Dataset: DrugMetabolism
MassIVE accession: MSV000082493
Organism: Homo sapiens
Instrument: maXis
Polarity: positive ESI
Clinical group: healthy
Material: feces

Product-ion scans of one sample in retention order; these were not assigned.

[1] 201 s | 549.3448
180.1023:9.5; 299.1783:19.6; 300.1820:58.9; 301.1883:18.0; 337.1091:16.5; 411.0434:5.4; 424.2590:13.8; 425.8914:7.4; 426.2766:5.4; 487.7576:6.4; 546.1985:9.2; 547.2444:6.4; 547.3256:19.6; 549.3450:100.0

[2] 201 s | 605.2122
166.0854:14.1; 180.0978:18.8; 261.1093:13.0; 291.1718:33.4; 303.1679:16.0; 315.0510:77.4; 316.0511:11.4; 337.1052:15.5; 365.1349:97.8; 399.1747:11.7; 472.1898:13.3; 480.1255:100.0; 481.1359:35.3; 603.3032:13.6

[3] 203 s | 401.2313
124.0832:10.2; 148.1077:19.2; 166.0854:76.6; 180.1006:97.7; 254.1524:11.3; 276.1491:71.4; 277.1495:14.6; 291.1695:31.1; 303.1699:100.0; 304.1714:15.7; 338.6895:23.2; 374.2053:19.3; 387.2130:55.3; 388.2185:12.5

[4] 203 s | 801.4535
148.1107:7.9; 180.1006:28.0; 209.1294:13.5; 303.1724:54.6; 374.2067:25.0; 387.2174:21.4; 499.2894:39.8; 500.2959:14.9; 511.2919:100.0; 512.2905:19.6; 513.3027:7.6; 676.3735:13.2; 798.3733:7.5; 801.4542:18.7

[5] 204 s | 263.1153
261.1101:100.0; 263.1159:27.5

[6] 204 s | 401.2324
148.1111:12.3; 166.0847:50.4; 168.0990:15.2; 180.1000:100.0; 209.1278:17.7; 254.1502:10.5; 276.1484:26.7; 291.1665:21.2; 303.1715:57.9; 305.1862:10.4; 338.6904:12.8; 374.2052:16.1; 387.2157:31.5; 388.2190:14.6

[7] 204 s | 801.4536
180.0983:29.2; 291.1782:11.1; 303.1712:45.6; 305.1823:10.9; 374.2119:15.0; 387.2167:21.7; 388.2239:9.6; 499.2934:42.7; 500.2875:11.2; 501.3069:13.7; 511.2905:100.0; 512.2999:25.2; 513.3043:32.5; 514.3142:12.2

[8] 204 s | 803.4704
180.1003:40.4; 209.1279:18.0; 303.1710:51.8; 304.1743:17.9; 387.2108:20.8; 499.2901:54.3; 500.2854:19.8; 501.3050:27.5; 511.2940:100.0; 512.2935:33.1; 513.3088:46.0; 514.3056:21.6; 801.4445:14.9; 803.4749:30.3

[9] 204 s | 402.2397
148.1127:16.9; 166.0840:34.4; 167.0912:11.5; 168.1036:21.3; 180.0997:100.0; 276.1458:16.8; 291.1704:16.4; 293.1855:17.9; 303.1711:39.6; 339.6956:18.9; 343.2043:12.3; 374.2057:14.3; 387.2178:34.4; 388.2210:24.3

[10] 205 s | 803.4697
180.0998:40.9; 209.1281:17.8; 303.1721:53.6; 305.1839:25.6; 374.2077:19.0; 387.2069:17.8; 499.2929:91.0; 500.3007:20.0; 501.3090:21.2; 511.2928:100.0; 512.2968:21.1; 513.3059:65.3; 514.3087:43.5; 803.4656:41.3

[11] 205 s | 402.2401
126.0873:15.8; 148.1072:24.4; 166.0833:47.9; 167.0897:9.8; 168.0964:44.2; 180.1009:100.0; 181.1025:21.8; 291.1694:25.4; 293.1881:45.3; 303.1692:59.6; 304.1775:12.0; 339.6994:21.6; 374.2029:10.7; 387.2242:21.2

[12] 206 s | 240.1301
105.0293:15.3; 117.0869:9.5; 163.0737:100.0; 164.0771:10.1

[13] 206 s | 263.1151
261.1095:100.0; 263.1145:29.8

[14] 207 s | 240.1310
105.0302:13.9; 117.0878:11.9; 163.0737:100.0; 164.0774:11.7

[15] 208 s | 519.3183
83.0819:5.8; 142.9400:14.7; 244.1631:7.0; 261.1127:7.0; 262.1173:6.3; 430.1557:6.0; 440.2728:6.4; 475.3278:32.2; 476.3361:12.0; 503.2756:6.3; 517.2097:9.6; 517.2278:11.7; 517.3123:16.0; 519.3146:100.0

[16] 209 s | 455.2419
163.0722:20.2; 201.1609:19.4; 203.1402:15.5; 215.1608:14.7; 221.1627:15.9; 233.0906:14.7; 245.1981:13.5; 249.1843:13.1; 256.1306:13.1; 348.1450:17.1; 357.2791:100.0; 358.2858:31.7; 432.1849:14.7; 453.1664:13.1

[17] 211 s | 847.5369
229.1902:11.2; 240.0810:8.0; 301.1466:8.0; 357.2785:100.0; 358.2825:43.0; 359.2888:9.1; 376.2944:10.2; 457.2352:7.3; 485.1502:8.0; 562.2509:6.7; 622.0152:7.1; 636.7994:7.1; 685.3975:8.2; 844.3978:6.7

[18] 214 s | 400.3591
142.0483:8.5; 166.0813:7.2; 209.0722:7.2; 211.1321:5.5; 213.0929:5.5; 220.0699:5.5; 312.1594:11.7; 318.2118:6.0; 337.0270:5.7; 340.2066:6.8; 356.9809:5.9; 387.1950:10.2; 398.3209:9.1; 400.3589:100.0

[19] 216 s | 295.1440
125.0945:7.6; 157.1190:4.8; 163.1113:5.8; 164.0589:6.5; 165.0868:6.0; 166.0870:6.2; 168.0904:6.0; 271.0857:8.5; 273.1442:7.8; 275.2051:8.5; 277.2116:9.4; 280.1200:5.5; 293.1801:15.9; 295.1431:100.0

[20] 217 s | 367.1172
162.9764:4.8; 185.1055:8.3; 247.0868:6.3; 270.1261:7.9; 275.1392:7.3; 290.0880:5.4; 293.1851:5.0; 305.2522:5.6; 339.1517:6.9; 349.1952:7.7; 351.2719:5.4; 357.1055:5.8; 365.1366:100.0; 367.1182:85.1

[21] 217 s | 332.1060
140.0108:32.9; 149.0600:23.3; 161.1278:13.7; 177.0242:57.5; 189.1216:8.9; 201.0402:9.6; 206.0417:12.8; 246.1512:10.5; 253.1282:8.6; 286.0174:8.9; 289.1203:10.5; 304.1647:9.3; 330.0832:9.9; 332.1081:100.0

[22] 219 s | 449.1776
160.0709:6.2; 166.0869:4.9; 284.0054:4.9; 291.1650:5.8; 296.8156:5.2; 325.1545:27.1; 328.1441:5.9; 383.7310:6.2; 411.2889:6.5; 428.6671:5.0; 429.2991:5.9; 447.1948:5.3; 447.2969:10.2; 449.1814:100.0

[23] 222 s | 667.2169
209.1285:5.2; 296.2074:5.1; 303.1654:6.4; 327.1942:4.8; 337.0600:5.6; 337.1036:76.9; 338.1132:18.4; 339.1086:7.1; 351.2154:4.2; 353.1001:100.0; 354.1052:24.0; 355.1136:7.1; 430.2835:4.2; 665.3563:6.4

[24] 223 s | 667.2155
297.7444:7.8; 327.1910:10.4; 337.1064:49.2; 338.1102:9.3; 339.1133:11.2; 353.1019:100.0; 354.1120:11.2; 355.1002:9.0; 397.2354:9.5; 528.2737:10.0; 547.3036:8.6; 549.2274:8.6; 622.0418:8.8; 647.9901:9.0

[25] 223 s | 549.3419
134.0948:15.3; 180.0998:100.0; 181.1072:16.4; 255.1482:17.1; 257.1645:99.8; 305.1845:89.5; 306.1948:19.4; 313.2068:11.1; 337.1036:21.7; 546.2665:12.7; 547.2578:10.4; 547.3301:14.4; 547.3594:21.7; 549.3422:50.2

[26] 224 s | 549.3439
134.0932:10.4; 180.1015:100.0; 255.1417:10.2; 257.1634:95.7; 258.1692:14.2; 303.1778:7.4; 305.1863:49.9; 306.1807:7.9; 337.1099:26.1; 504.2797:7.8; 529.2991:10.4; 530.3828:9.1; 547.2833:8.5; 547.3512:24.8

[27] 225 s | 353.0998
167.0674:4.4; 180.0260:3.7; 206.9578:3.6; 213.0223:4.7; 229.0838:3.0; 238.1156:3.3; 241.0004:3.2; 295.0004:3.0; 303.1173:3.1; 306.0226:4.5; 308.1285:3.3; 333.2119:3.6; 351.2058:12.9; 353.1024:100.0

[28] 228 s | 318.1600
147.1192:7.6; 149.0566:34.6; 180.1029:100.0; 181.1106:7.0; 206.0528:18.7; 232.9280:7.8; 238.0998:10.3; 240.0915:8.9; 252.0507:7.6; 277.1345:7.3; 283.0918:6.8; 293.1061:10.0; 310.1287:8.6; 316.1061:7.3

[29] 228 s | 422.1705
223.0989:6.3; 263.0839:22.2; 264.0783:6.7; 264.1047:7.0; 281.0951:34.3; 282.0981:6.3; 291.0785:8.8; 295.9830:7.4; 309.0880:31.0; 385.2332:6.5; 404.2475:7.4; 413.7077:6.3; 420.2267:9.3; 422.1708:100.0

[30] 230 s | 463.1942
81.0687:10.1; 215.1452:9.0; 243.0845:8.7; 271.2111:11.8; 303.1656:9.6; 313.2531:8.7; 341.1575:12.1; 348.1138:9.9; 382.0416:9.0; 442.3210:9.9; 443.3808:9.0; 459.4797:8.7; 461.2590:23.7; 463.1965:100.0

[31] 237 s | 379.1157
85.0595:4.5; 95.0814:5.2; 148.1275:6.0; 204.0844:4.7; 251.9936:6.1; 254.0699:4.7; 274.1587:6.7; 296.0500:6.1; 330.3219:5.6; 347.0024:8.0; 348.2123:6.0; 349.7447:5.4; 363.2143:6.3; 379.1160:100.0

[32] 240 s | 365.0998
105.0399:6.3; 109.0935:8.2; 199.0073:6.1; 209.1438:6.8; 222.1145:7.5; 237.0560:8.5; 253.0993:6.1; 264.8771:6.1; 275.1499:5.8; 303.1736:6.6; 305.2091:8.2; 320.0601:6.8; 337.1383:8.5; 365.1000:100.0

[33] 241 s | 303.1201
83.0808:6.4; 121.1012:6.4; 139.1068:6.9; 157.0820:6.9; 169.0428:7.4; 180.1391:7.4; 191.1739:5.9; 248.2475:5.9; 259.1758:5.4; 261.1461:6.2; 287.1986:5.7; 295.6921:7.9; 301.1437:10.6; 303.1218:100.0

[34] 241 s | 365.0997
180.9839:14.1; 181.1089:12.7; 199.0006:27.8; 203.0225:16.1; 215.1244:14.6; 224.0878:13.2; 241.0490:13.7; 299.0171:16.6; 302.1538:13.7; 311.9995:18.5; 334.1076:15.1; 336.0453:12.2; 341.8928:13.2; 365.1020:100.0

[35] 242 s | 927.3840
422.1673:10.9; 437.1946:27.5; 456.2860:10.3; 503.1579:9.7; 536.6755:12.2; 567.2557:14.1; 684.2111:10.3; 766.7948:11.6; 807.3331:11.9; 867.3644:41.9; 868.3667:15.3; 869.3948:13.1; 885.3539:10.6; 927.3774:100.0

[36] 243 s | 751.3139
145.0482:8.3; 305.1527:7.0; 321.1977:6.1; 337.1065:10.0; 337.2325:6.8; 353.1861:7.6; 381.1585:11.1; 396.1834:7.4; 437.1926:100.0; 438.1950:41.8; 439.1995:15.5; 500.0786:6.1; 549.3449:6.3; 575.0916:5.7

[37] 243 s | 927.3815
180.0994:10.4; 371.1963:8.3; 463.0336:10.1; 548.2623:8.3; 594.1879:12.2; 601.1287:9.5; 643.1315:11.9; 663.2787:8.9; 680.3793:8.3; 764.6628:10.7; 807.3497:12.2; 867.3619:21.4; 868.3677:24.1; 927.3796:100.0

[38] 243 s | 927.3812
193.0978:7.3; 195.1684:6.2; 239.1409:6.2; 261.1679:8.3; 445.7704:6.9; 473.2209:6.6; 521.2781:6.4; 540.0973:7.6; 583.1960:8.3; 714.2844:6.2; 821.7577:6.9; 867.3586:23.9; 868.3620:6.6; 927.3834:100.0

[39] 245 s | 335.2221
145.0157:6.3; 150.0563:5.7; 151.0899:4.8; 166.0492:5.9; 205.1637:8.1; 221.0869:6.8; 239.0969:7.9; 272.1524:9.2; 300.9770:5.7; 312.1700:5.0; 313.0796:6.1; 328.0485:7.4; 333.2124:7.0; 335.2220:100.0

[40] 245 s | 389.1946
113.0857:9.0; 124.1229:9.0; 147.1140:10.0; 227.1834:10.7; 252.1239:13.1; 257.1712:10.0; 313.9467:10.4; 319.0882:11.4; 325.1667:9.0; 356.3619:9.7; 366.1473:9.0; 369.1670:12.1; 375.1630:12.1; 389.1973:100.0

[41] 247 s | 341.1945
83.0469:5.1; 101.0195:5.1; 163.0769:9.3; 168.1365:3.7; 215.0183:7.1; 269.1316:5.4; 283.1842:6.9; 287.1316:4.7; 325.2495:3.9; 329.6592:4.0; 339.1122:28.8; 339.1771:5.1; 339.2532:8.6; 341.1943:100.0

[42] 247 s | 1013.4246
135.1120:6.8; 299.1506:6.8; 308.2933:7.3; 331.2023:7.6; 394.2454:6.2; 424.2061:7.3; 506.2106:6.2; 521.3042:10.2; 575.3385:10.4; 739.5854:6.2; 953.3943:32.5; 954.3757:8.6; 955.5413:7.3; 1013.4293:100.0

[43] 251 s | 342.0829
105.0298:73.8; 149.0579:99.0; 150.0608:11.0; 212.9842:9.6; 220.9862:4.9; 237.0068:4.5; 238.9995:21.2; 265.0174:16.6; 281.0318:7.6; 283.0262:100.0; 284.0305:14.6; 285.0284:4.6; 287.0202:4.8; 342.0813:21.8

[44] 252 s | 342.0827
105.0303:91.4; 149.0568:100.0; 150.0591:12.9; 163.0747:15.5; 182.9729:7.2; 200.9809:8.7; 239.0007:23.2; 257.0133:7.9; 265.0162:13.9; 283.0262:77.5; 284.0262:22.7; 285.0241:7.8; 340.1134:22.1; 342.0824:24.3

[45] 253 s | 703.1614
149.0601:6.0; 338.1061:3.3; 371.2089:3.4; 389.0460:11.9; 389.2011:3.8; 390.0518:4.3; 391.0349:4.4; 407.0566:100.0; 408.0612:25.7; 409.0571:35.3; 410.0582:5.6; 411.0385:3.3; 547.2314:3.5; 701.3774:5.6

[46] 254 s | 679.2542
141.0658:6.9; 245.2319:7.9; 294.1360:6.2; 308.2647:6.4; 337.1057:52.1; 338.1100:7.3; 363.1133:9.9; 365.1397:100.0; 366.1416:30.0; 367.1559:9.2; 391.1778:6.2; 395.2950:6.2; 677.3715:6.7; 677.4549:9.0

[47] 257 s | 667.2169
337.1053:100.0; 338.1088:24.7; 353.1006:12.8; 587.1548:3.9

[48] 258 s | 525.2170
237.0784:57.8; 272.0445:91.1; 334.1494:66.7; 343.2882:62.2; 387.1465:60.0; 389.2550:57.8; 403.1717:86.6; 425.3632:77.8; 441.9349:100.0; 489.3677:64.4; 507.7582:73.3; 511.7041:64.4; 523.3213:62.2; 523.3625:97.7

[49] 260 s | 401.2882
115.9561:10.2; 142.0857:6.3; 247.0832:6.3; 341.1515:6.8; 351.0770:7.0; 358.1721:7.4; 358.3059:8.8; 366.3193:7.7; 378.0009:11.7; 381.0107:6.5; 381.3158:7.9; 383.3365:9.3; 399.7704:8.6; 401.2895:100.0

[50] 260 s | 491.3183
107.0802:12.6; 109.1004:9.4; 149.1335:9.7; 161.1288:14.6; 175.1386:8.7; 190.1686:12.6; 297.0913:8.7; 323.1465:9.7; 338.9538:9.1; 367.2006:8.7; 439.3148:9.7; 441.5405:9.1; 489.2492:12.9; 489.3399:100.0

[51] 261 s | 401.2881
135.9665:2.0; 163.0741:3.4; 217.2002:2.8; 229.1932:2.1; 302.8654:2.0; 311.2975:2.5; 358.1746:3.0; 361.8578:2.3; 366.9956:5.0; 371.0660:2.5; 376.0132:2.0; 377.0010:4.1; 399.3152:2.5; 401.2880:100.0

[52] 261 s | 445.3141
84.0849:3.3; 115.9575:3.4; 197.0029:6.1; 203.1131:3.3; 263.0844:4.0; 267.0588:3.6; 307.0578:3.0; 351.1852:4.1; 391.2468:4.5; 404.0736:4.1; 411.1530:3.6; 426.3061:3.1; 443.3240:3.6; 445.3131:100.0

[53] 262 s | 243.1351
139.0141:6.9; 243.1348:100.0

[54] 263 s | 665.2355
337.1033:72.9; 338.1082:25.4; 351.1201:100.0; 352.1220:15.8; 352.1868:6.8; 353.1348:9.4; 436.1981:7.6; 476.3130:6.7; 554.1272:6.3; 585.1652:6.1; 621.3246:6.3; 622.0333:9.5; 662.3778:7.0; 663.4350:23.6

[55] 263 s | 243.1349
142.4579:5.1; 182.1115:5.8; 203.9836:13.0; 243.1349:100.0

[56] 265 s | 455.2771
135.1158:17.0; 143.0331:8.0; 155.0067:100.0; 173.0210:34.8; 229.0451:51.4; 303.1794:7.8; 305.0511:7.3; 313.2876:10.3; 381.2408:22.1; 413.1075:8.5; 425.0769:9.8; 447.8166:8.3; 453.2875:9.3; 455.2800:43.6

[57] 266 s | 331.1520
97.0954:2.9; 131.0453:3.4; 149.0561:12.2; 184.8750:2.6; 205.1117:2.6; 219.0262:2.6; 231.0920:2.5; 245.2286:3.1; 268.8012:3.7; 277.2152:3.0; 295.2772:2.4; 307.2152:3.3; 329.1931:6.0; 331.1523:100.0

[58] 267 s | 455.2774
85.0949:8.9; 113.0220:9.2; 155.0085:100.0; 156.0134:7.9; 157.1866:7.3; 173.0338:9.5; 203.1439:11.7; 229.0477:38.4; 240.1590:8.3; 279.2057:9.5; 419.0538:9.8; 434.2998:9.5; 453.2914:24.1; 455.2806:32.4

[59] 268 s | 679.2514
337.1061:100.0; 337.2024:4.0; 338.1119:13.0; 339.1067:4.8; 365.1360:67.0; 366.1420:18.9

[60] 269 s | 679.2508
337.1044:100.0; 338.1074:21.6; 365.1363:61.7; 366.1398:13.4

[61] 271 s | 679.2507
177.1081:4.2; 337.1045:100.0; 338.1105:32.2; 339.1163:4.3; 365.1369:58.9; 366.1421:8.8; 676.3880:4.9; 676.9062:3.3

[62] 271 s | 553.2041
85.0894:3.7; 149.0574:30.6; 151.1103:5.6; 175.1501:4.0; 193.0854:13.2; 333.0981:5.5; 337.1098:5.6; 415.2278:4.1; 517.1481:4.1; 550.3448:4.1; 550.9794:3.8; 551.3150:7.2; 551.5727:11.6; 553.2059:100.0

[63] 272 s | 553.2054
149.0564:3.4; 177.1034:2.2; 233.0759:2.3; 249.1542:2.6; 293.2129:2.5; 313.1183:3.4; 333.0964:6.3; 353.1080:2.2; 495.1273:2.8; 550.2387:2.8; 551.3148:10.4; 551.5631:5.7; 551.6510:4.9; 553.2046:100.0

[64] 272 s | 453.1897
125.1291:5.0; 149.0568:8.1; 157.0888:6.6; 196.0855:7.7; 230.1617:5.7; 318.2046:5.7; 321.0957:8.4; 356.3463:5.7; 383.1187:5.2; 410.0844:7.2; 410.9440:5.2; 417.3027:6.6; 451.3357:6.3; 453.1898:100.0

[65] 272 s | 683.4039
133.0872:17.1; 188.1065:15.1; 219.1402:17.1; 291.2335:16.3; 337.1067:56.9; 338.1105:51.9; 339.1092:15.5; 365.1373:82.4; 366.1369:98.7; 375.1964:18.4; 680.1253:21.3; 681.4268:24.7; 681.7451:34.3; 683.4020:100.0

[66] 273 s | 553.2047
133.0817:2.6; 155.0962:2.3; 166.1047:2.8; 333.0927:5.4; 333.1737:2.2; 537.2914:3.2; 539.3035:2.3; 550.0737:1.9; 550.6293:2.2; 551.3228:11.2; 551.3843:2.4; 551.5720:6.6; 551.6555:8.2; 553.2046:100.0

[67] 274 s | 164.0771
105.0295:100.0; 106.0355:12.3; 164.0769:50.3

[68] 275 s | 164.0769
105.0300:100.0; 106.0324:14.8; 164.0766:45.4

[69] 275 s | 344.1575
105.0298:11.7; 163.0736:100.0; 164.0767:10.9

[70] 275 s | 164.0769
105.0299:100.0; 106.0324:8.0; 164.0770:35.7

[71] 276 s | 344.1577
105.0299:14.3; 163.0738:100.0; 164.0775:10.1

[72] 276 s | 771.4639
89.0569:1.5; 133.0835:5.2; 177.1098:4.2; 199.1249:1.7; 221.1379:3.1; 265.1628:1.8; 291.2300:1.6; 365.1372:2.5; 427.1104:3.1; 760.9706:1.8; 768.4401:2.0; 768.9778:10.6; 769.4803:7.1; 771.4598:100.0

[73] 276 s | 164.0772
105.0300:100.0; 106.0326:9.0; 164.0767:39.1

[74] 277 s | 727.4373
89.0554:2.4; 133.0836:4.8; 177.1114:4.1; 199.1235:1.9; 221.1379:2.4; 247.2052:1.6; 265.1661:1.3; 287.1778:1.5; 291.2319:2.0; 716.4452:2.0; 724.4272:2.9; 724.9579:12.4; 725.4551:9.6; 727.4340:100.0

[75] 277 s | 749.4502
89.0556:2.0; 131.0685:1.4; 133.0829:4.1; 166.0878:1.6; 177.1097:4.5; 221.1335:1.7; 247.2050:2.0; 291.2324:2.1; 716.4448:1.9; 716.9396:1.8; 746.4305:1.5; 746.9656:9.4; 747.4681:9.1; 749.4469:100.0

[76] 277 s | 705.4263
365.1367:100.0; 366.1400:18.3; 705.4213:16.2

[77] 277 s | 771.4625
87.0399:1.4; 89.0556:4.7; 131.0676:1.4; 133.0830:4.4; 166.0890:2.3; 177.1105:2.4; 291.2301:3.4; 365.1346:1.9; 445.1092:1.8; 738.9577:2.1; 768.4454:2.7; 768.9853:12.6; 769.4848:8.0; 771.4592:100.0

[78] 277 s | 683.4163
89.0544:2.3; 133.0828:5.2; 155.0968:1.6; 177.1112:2.9; 199.1265:1.9; 247.2049:2.0; 291.2342:2.1; 338.1114:1.9; 365.1373:5.4; 366.1398:3.8; 680.4014:3.9; 680.9330:6.0; 681.4308:5.0; 683.4078:100.0

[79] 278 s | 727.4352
89.0558:3.6; 133.0838:3.0; 177.1110:4.3; 221.1374:1.9; 243.1537:1.3; 254.1453:1.2; 291.2325:2.7; 292.2345:0.9; 407.2039:1.1; 694.9398:0.9; 724.4224:1.2; 724.9568:8.5; 725.4602:6.1; 727.4343:100.0

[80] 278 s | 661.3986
89.0558:1.6; 133.0836:3.2; 155.0990:1.6; 177.1121:3.7; 199.1230:1.8; 221.1367:2.2; 247.2060:2.0; 291.2299:2.7; 365.1363:7.4; 366.1396:1.5; 658.3843:1.8; 658.9176:6.5; 659.4163:4.3; 661.3948:100.0

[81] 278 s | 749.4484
89.0553:2.7; 133.0833:4.7; 177.1132:2.2; 221.1431:3.1; 243.1495:2.0; 265.1635:1.7; 333.2145:1.7; 716.4428:2.6; 716.9464:1.9; 738.4539:2.1; 746.4379:2.6; 746.9684:11.3; 747.4631:6.6; 749.4479:100.0

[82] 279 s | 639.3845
85.0970:1.2; 89.0539:2.7; 133.0814:3.5; 155.0974:1.4; 177.1100:4.0; 221.1383:1.3; 247.2057:1.7; 291.2303:2.3; 339.1560:1.2; 628.3859:1.3; 636.3738:2.9; 636.9022:4.0; 637.4045:2.8; 639.3822:100.0

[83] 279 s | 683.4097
89.0555:2.6; 131.0682:1.1; 133.0833:4.8; 177.1088:2.5; 221.1356:3.2; 247.2026:1.5; 254.1414:1.1; 291.2370:1.3; 365.1345:1.9; 366.1374:3.2; 680.3941:2.0; 680.9288:10.1; 681.4296:7.1; 683.4081:100.0

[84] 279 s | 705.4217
89.0576:3.1; 133.0820:3.2; 166.0881:1.6; 221.1357:1.5; 243.1515:1.2; 247.2053:1.5; 291.2349:2.2; 365.1366:17.8; 366.1386:3.2; 672.4183:2.0; 702.4199:1.3; 702.9454:7.8; 703.4526:5.8; 705.4219:100.0

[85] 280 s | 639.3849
85.0971:1.0; 89.0565:1.4; 133.0841:3.3; 177.1105:2.9; 188.1025:1.7; 199.1261:1.0; 221.1382:1.7; 291.2323:1.3; 495.2503:1.2; 628.3870:1.2; 636.3672:2.5; 636.9026:4.1; 637.4056:3.7; 639.3822:100.0

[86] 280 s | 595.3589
89.0555:1.8; 133.0833:4.6; 165.0894:1.0; 177.1125:2.2; 199.1221:1.3; 209.1147:0.9; 221.1379:0.9; 247.2012:0.8; 291.2285:1.7; 584.3643:1.0; 592.3426:2.6; 592.8761:2.6; 593.3757:3.5; 595.3564:100.0

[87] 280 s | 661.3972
85.0967:1.0; 133.0843:4.8; 177.1122:3.0; 188.1014:1.2; 264.2413:1.0; 291.2314:1.1; 451.2309:1.0; 495.2596:1.1; 628.3807:1.5; 658.3781:1.4; 658.9182:5.3; 659.0505:1.2; 659.4228:3.2; 661.3958:100.0

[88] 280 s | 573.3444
89.0566:1.9; 133.0833:3.7; 177.1115:2.9; 221.1371:2.6; 243.1521:1.2; 247.2034:2.0; 291.2289:1.7; 562.3522:1.6; 570.3339:3.0; 570.6688:1.3; 570.8677:2.2; 571.3348:2.4; 571.3674:2.9; 573.3434:100.0

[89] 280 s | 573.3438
89.0557:1.8; 133.0831:3.6; 155.0973:1.2; 177.1107:3.2; 199.1268:1.9; 221.1409:1.2; 247.2078:1.8; 562.3574:1.3; 570.3403:2.1; 570.6768:1.9; 570.8640:3.4; 571.0023:3.2; 571.3657:2.5; 573.3437:100.0

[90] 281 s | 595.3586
89.0562:1.3; 133.0828:5.5; 177.1099:1.4; 188.1017:1.2; 199.1263:1.4; 221.1397:2.0; 243.1562:1.1; 276.1558:1.2; 291.2288:1.6; 584.3656:1.5; 592.3459:2.8; 592.8824:3.3; 593.3755:3.7; 595.3572:100.0

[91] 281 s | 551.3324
87.0409:1.1; 89.0553:2.9; 121.0610:1.4; 133.0824:2.4; 166.0874:1.2; 177.1123:4.2; 221.1368:1.2; 243.1525:1.0; 271.1509:1.2; 540.3362:1.3; 548.3232:3.4; 548.8442:2.4; 549.3396:1.9; 551.3306:100.0
